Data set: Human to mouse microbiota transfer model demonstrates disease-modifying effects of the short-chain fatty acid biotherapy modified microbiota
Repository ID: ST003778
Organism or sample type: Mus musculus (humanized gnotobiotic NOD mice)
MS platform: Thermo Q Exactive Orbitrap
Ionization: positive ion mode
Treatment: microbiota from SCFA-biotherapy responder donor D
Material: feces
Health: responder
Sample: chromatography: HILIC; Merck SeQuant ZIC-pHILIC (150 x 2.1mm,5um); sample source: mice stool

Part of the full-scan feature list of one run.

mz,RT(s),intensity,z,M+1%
298.1286,669,1.0e6,-,-
127.0393,669,9.0e5,-,-
141.0844,669,9.0e5,-,-
202.1081,670,3.8e6,-,-
187.0718,670,2.6e6,-,-
325.1384,670,2.3e6,-,-
334.0926,670,1.8e6,-,-
191.0490,670,1.5e6,-,-
299.1729,670,1.4e6,-,-
298.1493,670,1.2e6,-,-
119.0839,670,1.0e6,-,-
372.1810,670,1.0e6,-,-
356.1472,670,9.9e5,-,-
178.1079,671,2.6e6,-,-
344.1493,671,2.3e6,-,-
315.1564,671,2.0e6,-,-
180.1162,671,1.6e6,-,-
209.0925,671,1.2e6,-,-
298.1144,671,9.7e5,-,-
265.1551,672,3.3e6,-,-
381.2026,672,2.9e6,-,-
439.2554,672,2.1e6,1,34
203.1397,672,1.6e6,-,-
266.1599,673,1.4e6,-,-
118.1001,673,1.2e6,-,-
249.1238,673,9.1e5,-,-
273.1081,674,3.5e6,-,-
275.1605,674,1.3e6,-,-
316.1520,674,1.1e6,-,-
268.0423,674,1.0e6,-,-
188.1034,675,4.2e6,-,-
343.1978,675,3.9e6,1,17
195.1135,675,2.0e6,-,-
287.1615,675,1.4e6,-,-
211.0948,675,1.4e6,-,-
271.1288,675,2.7e6,-,-
324.1926,675,1.9e6,-,-
104.1070,675,1.6e6,-,-
468.1716,675,1.2e6,-,-
118.0742,675,1.1e6,-,-
112.0507,676,3.1e6,-,-
238.1291,676,1.6e6,-,-
172.0973,676,1.4e6,-,-
281.1619,676,1.2e6,-,-
267.1095,676,1.0e6,-,-
194.0822,676,9.8e5,-,-
222.0202,676,9.5e5,-,-
256.1298,677,4.1e6,-,-
236.1287,677,2.6e6,-,-
341.1710,677,1.3e6,-,-
245.1247,677,8.8e5,-,-
333.1155,678,3.3e6,-,-
184.0471,678,1.4e6,-,-
220.1378,678,1.1e6,-,-
255.1087,678,9.9e5,-,-
333.1552,679,2.5e6,-,-
119.0554,679,2.0e6,-,-
321.0756,679,1.2e6,-,-
332.1492,679,9.5e5,-,-
288.0883,679,8.9e5,-,-
104.0530,680,1.9e6,-,-
312.1267,680,1.8e6,-,-
229.1188,681,4.7e6,-,-
261.1813,681,4.5e6,-,-
483.2463,681,3.7e6,1,29
245.1613,681,3.5e6,-,-
296.0746,681,2.3e6,-,-
328.1521,681,1.4e6,-,-
277.1037,681,1.1e6,-,-
440.1751,681,1.0e6,-,-
336.1923,682,2.9e6,-,-
236.1139,682,2.3e6,-,-
398.2287,682,2.0e6,-,-
309.1081,682,1.6e6,-,-
380.1559,682,1.4e6,-,-
138.0491,682,1.1e6,-,-
353.1341,683,1.2e6,-,-
314.1716,684,2.2e6,-,-
434.1662,684,1.3e6,-,-
215.1396,684,1.0e6,-,-
190.0715,684,9.8e5,-,-
336.1673,684,9.0e5,-,-
309.1443,684,8.8e5,-,-
171.0850,685,2.2e6,-,-
307.1654,685,2.0e6,-,-
182.1028,685,1.9e6,-,-
266.1022,685,1.0e6,-,-
312.1561,685,9.4e5,-,-
277.1180,685,2.8e6,-,-
159.0769,685,1.4e6,-,-
359.1577,685,1.2e6,-,-
111.0442,686,2.7e6,-,-
111.0554,686,2.2e6,-,-
344.0925,686,1.1e6,-,-
251.1396,687,2.4e6,-,-
186.0878,687,2.1e6,-,-
263.0896,687,1.3e6,-,-
352.1865,687,1.0e6,-,-
226.0825,687,9.8e5,-,-
367.1521,687,9.4e5,-,-
391.1884,688,1.5e6,-,-
321.1450,688,9.7e5,-,-
237.0873,688,9.0e5,-,-
224.0920,689,3.1e6,-,-
303.1385,689,2.1e6,-,-
241.1071,689,1.3e6,-,-
416.1586,689,9.1e5,-,-
180.0772,690,3.0e6,-,-
285.1576,690,2.6e6,-,-
245.0635,690,1.1e6,-,-
240.1091,690,1.0e6,-,-
345.1313,690,9.0e5,-,-
354.2026,691,1.8e6,-,-
241.0822,691,1.5e6,-,-
431.1779,691,1.4e6,-,-
335.1335,691,1.1e6,-,-
229.0816,691,9.1e5,-,-
217.0689,692,3.4e6,-,-
315.1183,692,2.9e6,-,-
291.1063,692,2.1e6,-,-
206.0666,692,1.1e6,-,-
293.1135,693,4.5e6,-,-
320.1624,693,3.3e6,-,-
231.1342,693,1.6e6,-,-
270.1457,693,1.0e6,-,-
172.0722,693,9.6e5,-,-
188.0563,694,1.6e6,-,-
317.1346,694,1.2e6,-,-
142.0866,694,9.5e5,-,-
194.1182,695,1.7e6,-,-
367.1596,695,1.3e6,-,-
332.1330,695,1.3e6,-,-
355.1639,695,1.3e6,-,-
374.2369,695,9.0e5,-,-
189.0958,696,2.7e6,-,-
225.0873,696,1.5e6,-,-
195.1352,696,9.6e5,-,-
404.1545,696,9.4e5,-,-
243.1345,697,1.7e6,-,-
312.1564,697,9.0e5,-,-
255.0971,697,1.7e6,-,-
227.0795,697,9.1e5,-,-
138.0552,698,4.2e6,-,-
413.2186,698,1.0e6,-,-
465.2719,698,9.1e5,-,-
314.1438,698,8.9e5,-,-
414.2024,699,4.2e6,1,29
251.1030,699,4.1e6,-,-
211.1063,699,3.0e6,-,-
252.1087,699,2.3e6,-,-
197.0927,699,2.2e6,-,-
140.0821,699,1.7e6,-,-
240.1234,699,1.3e6,-,-
364.1871,699,9.9e5,-,-
205.0908,699,9.9e5,-,-
296.1698,699,9.8e5,-,-
346.2088,699,9.0e5,-,-
238.1440,699,8.9e5,-,-
290.0865,700,2.4e6,-,-
341.1330,700,2.0e6,-,-
270.1092,700,1.4e6,-,-
333.1660,700,1.1e6,-,-
356.1473,700,9.3e5,-,-
298.1406,700,8.9e5,-,-
262.1653,701,9.8e5,-,-
388.1218,702,1.2e6,-,-
207.0870,702,9.9e5,-,-
304.1391,703,2.1e6,-,-
214.1193,703,1.5e6,-,-
138.1029,703,1.3e6,-,-
316.1380,704,1.7e6,-,-
309.1812,704,1.2e6,-,-
275.1606,704,1.2e6,-,-
291.1339,704,1.0e6,-,-
185.0644,705,4.7e6,-,-
222.1341,705,4.6e6,-,-
127.0505,705,4.1e6,-,-
379.1977,705,3.0e6,-,-
177.0875,705,2.5e6,-,-
297.1058,705,2.5e6,-,-
413.1924,705,1.7e6,-,-
349.1611,705,1.3e6,-,-
274.1282,705,1.3e6,-,-
369.1661,705,1.2e6,-,-
275.0741,705,1.2e6,-,-
271.0927,705,8.9e5,-,-
310.1764,706,1.6e6,-,-
385.1731,706,1.1e6,-,-
323.1245,706,1.1e6,-,-
187.0586,706,1.1e6,-,-
423.1976,706,9.7e5,-,-
382.1705,706,9.4e5,-,-
213.0876,707,2.0e6,-,-
214.0821,707,1.1e6,-,-
264.1089,708,4.7e6,-,-
133.1168,708,3.0e6,-,-
214.0914,708,2.2e6,-,-
287.1373,708,2.0e6,-,-
247.1292,708,3.3e6,-,-
330.1157,708,2.7e6,-,-
